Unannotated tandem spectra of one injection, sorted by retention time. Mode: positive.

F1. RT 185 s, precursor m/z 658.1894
413.1310	3
317.0591	3
273.1079	34
213.0868	12
195.0763	15
177.0657	4
162.0760	26
153.0658	6
145.0479	3
144.0654	7
144.0443	68
129.1021	7
127.0583	3
126.0549	100
112.0392	3

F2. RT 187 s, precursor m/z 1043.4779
646.3196	10
534.2378	12
533.2349	100
515.2245	11
512.2537	6
511.2506	45
494.2233	9
483.2556	11
466.2287	8
436.1825	7
428.1924	14
410.1826	5
399.1692	5
398.1667	46
396.2240	18
381.1401	7
380.1561	4
368.2285	6
341.1607	13
284.1388	44
284.1239	9
283.1398	15
266.1134	5
256.1442	17
228.1342	5
213.0870	5
169.0970	4
125.0708	6

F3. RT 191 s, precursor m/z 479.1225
404.0907	10
333.0728	5
332.0696	48
308.0908	4
304.0747	11
247.0533	13
233.0589	14
179.0483	6
145.0475	5
144.0443	100

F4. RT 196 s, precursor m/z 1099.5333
1099.5382	100
1082.5122	17
1018.5230	5
1017.5196	8
1016.5253	5
844.5505	4
775.3245	4
757.3851	20
633.3613	4
593.2539	8
579.6812	4
575.4747	5
569.2605	5
568.2622	6
551.2452	4
529.2744	24
377.7180	4
344.3940	3
307.6748	4
276.1714	5
184.1874	4
129.1021	13

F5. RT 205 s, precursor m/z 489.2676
450.2703	7
391.1972	4
375.2386	5
373.1866	4
345.1482	3
344.1448	23
303.2023	9
301.1584	3
300.1550	25
277.1738	4
276.1703	27
235.1074	4
231.1489	3
229.1180	18
201.1230	20
185.1282	33
175.1075	4
158.1366	7
157.1334	100
130.1054	4
129.1021	71
120.0806	8

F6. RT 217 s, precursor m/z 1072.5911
1056.5647	29
1055.5640	100
1054.5667	53
1053.5193	20
980.5300	51
962.5217	18
879.4269	16
779.3922	34
761.3834	16
715.3821	17
714.3802	31
569.2635	34
568.2606	80
567.2763	31
488.3072	32
486.2688	26
453.2339	25
425.2385	38
413.2753	16
344.1450	50
340.1502	29
314.2071	16
303.2024	26
296.1965	37
276.1704	41
229.1180	22
141.1021	17
129.1021	92

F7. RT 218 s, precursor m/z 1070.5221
1070.5342	12
1053.5226	19
977.4827	12
896.4319	24
878.4239	29
714.3792	19
621.2554	41
604.2271	46
603.2442	41
568.2611	56
565.2974	27
490.2661	22
486.2698	13
453.2339	19
450.2711	48
428.2507	14
425.2392	22
375.2388	28
360.2239	18
344.1450	28
340.1502	20
303.2025	28
285.1922	17
276.1705	100
267.1816	13
141.1022	21
129.1021	95
120.0806	13

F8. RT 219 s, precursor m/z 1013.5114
1013.5140	96
953.4932	9
939.4850	17
938.4815	70
920.4726	25
910.4889	15
779.3925	52
761.3823	28
711.3189	19
674.3732	12
599.3393	12
569.2634	12
568.2610	96
550.2501	12
487.2030	12
453.2337	20
446.2603	36
425.2393	34
409.1722	9
371.2288	23
344.1451	43
340.1501	25
303.2023	32
272.1604	15
254.1497	100
229.1181	12
201.1230	9
129.1021	58

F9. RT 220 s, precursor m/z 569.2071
569.2061	44
450.1668	6
449.1637	29
441.1669	16
440.1635	100
320.1214	11
306.1055	14

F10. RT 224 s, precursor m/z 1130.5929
1130.5952	38
1055.5608	62
956.4933	73
953.4927	29
938.4794	76
935.4830	40
920.4709	57
854.4268	49
836.4134	38
813.4338	35
753.3695	28
714.3693	27
669.3070	29
668.3246	32
585.3261	32
568.2611	100
545.3281	32
486.2564	42
470.2963	60
425.2390	48
371.2284	50
360.2241	57
353.2184	31
344.1449	80
340.1499	47
285.1922	54
229.1181	33
141.1020	67

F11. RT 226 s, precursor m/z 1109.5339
917.4246	15
899.4125	16
733.3407	13
715.3291	18
657.2884	11
586.2709	17
569.2640	10
568.2609	100
550.2509	17
540.2652	13
522.2544	10
453.2337	27
447.1868	14
431.2290	13
429.1766	19
425.2392	38
358.1598	18
344.1450	65
340.1500	35
332.1602	38
314.1495	16
229.1182	21
225.1231	13
215.1390	11
201.1231	17
165.1022	10
140.0704	16
120.0807	31

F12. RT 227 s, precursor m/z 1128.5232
954.4230	23
751.2955	9
724.2849	12
660.3699	10
623.2418	10
622.2382	79
604.2279	79
561.3022	10
558.2221	12
547.2868	37
507.2917	46
489.2009	22
461.2059	17
448.2186	69
433.2665	10
432.2601	98
430.2084	15
360.2238	57
333.1918	100
316.1652	29
315.1814	30
313.1866	27
285.1917	44
257.1969	9
214.1183	50
165.1022	30
141.1021	68
120.0806	19

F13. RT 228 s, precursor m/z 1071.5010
751.2964	5
724.2853	5
678.3815	9
622.2383	34
605.2308	6
604.2278	52
603.3492	10
565.2976	27
558.2224	9
490.2656	25
489.2009	14
472.2550	6
461.2058	14
451.2747	5
450.2706	56
394.1272	5
391.1973	10
375.2388	31
373.1868	15
357.2281	6
347.2440	5
303.2023	33
277.1737	6
276.1704	100
256.1653	5
231.1490	8
129.1021	97
120.0806	8

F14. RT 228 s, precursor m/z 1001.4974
1001.4971	39
927.4649	11
926.4634	33
908.4559	14
898.4711	5
809.3843	5
779.3905	4
699.3009	8
662.3518	5
587.3217	6
585.2701	5
569.3071	5
569.2660	15
568.2610	100
550.2496	7
522.2551	12
453.2331	25
434.2433	24
425.2393	23
359.2104	18
344.1451	38
340.1501	19
303.2022	26
260.1425	49
229.1183	10
215.1211	7
201.1233	7
129.1021	62

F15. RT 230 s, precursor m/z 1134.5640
960.4683	9
942.4523	11
861.4344	19
715.3274	16
714.3444	11
620.2545	9
586.2719	9
568.2617	100
550.2507	16
540.2654	18
504.2455	11
490.2292	26
474.2702	35
457.2298	9
453.2341	19
425.2386	28
402.2341	28
375.2024	86
344.1453	38
340.1500	25
299.2070	11
276.1700	14
256.1291	18
229.1183	16
201.1233	12
183.1131	10
129.1022	12
120.0807	16

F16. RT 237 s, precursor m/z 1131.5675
957.4584	8
939.4567	8
832.4181	9
754.3403	12
733.3494	9
715.3331	12
714.3466	8
604.3113	14
568.2612	100
564.3149	12
522.2568	8
505.2399	14
491.2155	9
489.2828	50
453.2336	20
425.2393	29
417.2451	22
390.2130	42
370.2081	11
344.1451	61
342.2138	36
340.1502	21
314.2182	8
297.1921	11
271.1397	23
229.1187	14
141.1019	9
129.1023	12

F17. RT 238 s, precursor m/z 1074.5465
999.5128	9
900.4457	30
883.4392	8
882.4355	41
754.3381	13
715.3300	10
569.2652	14
568.2610	100
550.2513	10
547.2869	9
522.2551	11
507.2926	9
453.2348	23
448.2189	13
432.2600	32
425.2389	37
360.2240	27
344.1450	56
340.1502	21
333.1919	23
315.1813	12
313.1867	14
285.1920	18
229.1182	14
214.1184	16
201.1232	8
141.1021	27
120.0808	8

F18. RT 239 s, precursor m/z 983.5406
983.5400	41
909.5118	9
908.5084	39
890.4990	12
880.5070	5
791.4297	5
681.3445	11
644.3972	5
569.3661	5
569.2643	13
568.2610	100
550.2491	9
522.2563	7
457.2294	6
453.2343	23
425.2391	32
416.2863	25
409.1723	4
344.1449	50
341.2543	8
340.1501	17
339.2022	6
303.2024	26
242.1861	46
229.1184	10
201.1230	6
197.1648	3
129.1021	63

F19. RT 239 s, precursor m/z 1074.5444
1074.5453	8
999.5134	9
900.4452	32
883.4376	9
882.4346	44
754.3395	14
715.3292	11
569.2639	11
568.2609	100
522.2551	11
507.2919	10
453.2338	25
448.2184	13
432.2601	34
425.2390	36
360.2237	27
344.1449	50
340.1500	22
333.1917	25
316.1654	9
315.1812	16
313.1867	11
285.1918	22
229.1181	12
214.1183	16
201.1230	9
165.1021	9
141.1020	31

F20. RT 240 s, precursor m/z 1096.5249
1096.5272	100
1021.4968	1
993.5009	2
922.4249	1
758.3879	3
757.3848	16
590.2427	2
530.2771	4
529.2741	36
426.2466	1
121.9477	1
121.8361	6
121.8311	1

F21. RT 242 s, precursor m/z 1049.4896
1049.5000	23
975.4633	6
974.4629	30
956.4481	12
946.4700	6
733.2829	8
635.3210	6
587.2203	8
586.2172	100
568.2599	6
568.2070	14
540.2133	15
471.1905	20
464.2869	18
409.1722	7
395.1921	47
389.2556	15
373.1870	6
362.1013	51
344.1451	8
340.1502	35
317.2179	21
276.1705	68
247.0745	12
231.1488	6
219.0794	8
129.1022	89
120.0807	12

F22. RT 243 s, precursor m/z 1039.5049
1039.5057	100
1021.4917	2
964.4704	1
946.4532	1
936.4771	1
865.4028	1
701.3649	2
700.3636	14
591.2480	1
590.2427	9
473.2563	2
472.2527	21
362.1319	1

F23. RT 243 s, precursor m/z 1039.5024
1039.5060	100
1022.4944	1
1021.4867	2
964.4733	1
946.4593	1
936.4774	1
865.4049	1
701.3650	2
700.3636	17
700.3019	1
591.2459	1
590.2427	10
473.2561	2
472.2527	22
362.1323	1

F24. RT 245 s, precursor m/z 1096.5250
1096.5276	100
944.6787	3
757.3839	16
741.8667	3
637.2136	3
530.2789	4
529.2739	39
510.0644	3
500.9433	3
461.2840	3
339.8001	3
226.1183	4
215.0261	3
195.2028	3
145.1777	3
142.9714	3
121.8359	5
121.8322	3

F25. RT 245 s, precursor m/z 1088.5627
1088.5616	11
915.4625	11
914.4613	37
897.4531	14
896.4495	51
729.3451	15
583.2786	13
582.2766	100
568.2598	12
507.2917	18
462.2332	12
453.2344	55
432.2603	48
425.2385	79
360.2243	32
358.1610	49
340.1502	48
333.1920	48
315.1815	21
313.1864	20
285.1913	31
243.1336	31
229.1179	17
225.1232	12
214.1185	32
201.1233	14
165.1022	11
141.1021	49

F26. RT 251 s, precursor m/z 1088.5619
901.4486	9
900.4453	35
883.4379	11
882.4348	47
754.3389	12
715.3282	12
569.2641	12
568.2611	100
561.3036	12
522.2557	9
521.3086	8
453.2340	24
448.2188	14
446.2758	30
425.2390	36
374.2396	25
344.1450	48
340.1500	22
333.1920	26
327.2022	10
316.1656	9
315.1813	17
299.2076	19
229.1181	14
214.1184	18
201.1230	9
165.1021	9
141.1021	35

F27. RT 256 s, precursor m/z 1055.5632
1055.5591	100
981.5286	21
980.5300	70
962.5148	26
779.3919	46
761.3824	34
753.3660	16
716.4142	10
668.3266	9
651.2947	16
568.2612	80
522.2553	9
488.3072	36
453.2338	18
440.2506	8
425.2408	35
413.2762	20
344.1451	36
340.1501	22
327.1647	12
317.2181	9
303.2028	27
296.1966	58
282.1806	22
229.1184	15
212.1391	25
201.1231	16
129.1021	62

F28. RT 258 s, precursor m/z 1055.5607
1055.5612	100
981.5317	16
980.5289	68
962.5187	26
953.4868	14
952.5345	13
780.3962	14
779.3930	65
761.3823	27
753.3665	15
716.4178	12
651.2979	12
568.2611	99
522.2551	13
488.3076	46
453.2343	23
427.1824	12
425.2392	35
413.2755	23
344.1452	45
340.1501	25
314.2071	29
303.2026	36
296.1967	80
229.1182	12
212.1391	21
201.1232	11
129.1021	61

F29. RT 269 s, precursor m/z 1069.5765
1069.5750	82
995.5437	19
994.5454	58
976.5360	25
967.5071	11
780.3912	13
779.3925	75
761.3814	34
753.3645	19
655.4019	12
568.2612	100
550.2490	12
522.2552	11
502.3233	41
453.2337	25
427.2914	27
427.1814	11
425.2386	46
344.1451	44
340.1499	20
327.1654	12
317.2180	31
314.2068	24
296.1967	89
229.1179	17
212.1391	17
201.1228	12
129.1021	58

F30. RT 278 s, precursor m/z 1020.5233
846.4231	12
733.3420	19
715.3297	28
654.3337	13
604.2936	14
586.2732	18
568.2610	100
550.2488	14
540.2659	19
522.2553	11
491.2130	12
489.2695	11
453.2341	22
425.2393	35
390.2018	13
376.1861	34
358.1600	24
344.1449	53
340.1502	42
263.1023	26
261.1597	36
243.1335	12
233.1647	24
229.1180	33
225.1237	15
215.1390	17
201.1230	14
120.0806	26

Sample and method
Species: Streptomyces sp.
Acquired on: Q Exactive
Preparation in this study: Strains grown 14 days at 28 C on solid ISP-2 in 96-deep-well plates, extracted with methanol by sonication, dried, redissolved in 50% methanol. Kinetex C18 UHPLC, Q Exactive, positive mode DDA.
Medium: ISP-2 agar
Extract: methanol
Time: 14 days
Method: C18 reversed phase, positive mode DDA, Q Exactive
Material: culture extract
Study: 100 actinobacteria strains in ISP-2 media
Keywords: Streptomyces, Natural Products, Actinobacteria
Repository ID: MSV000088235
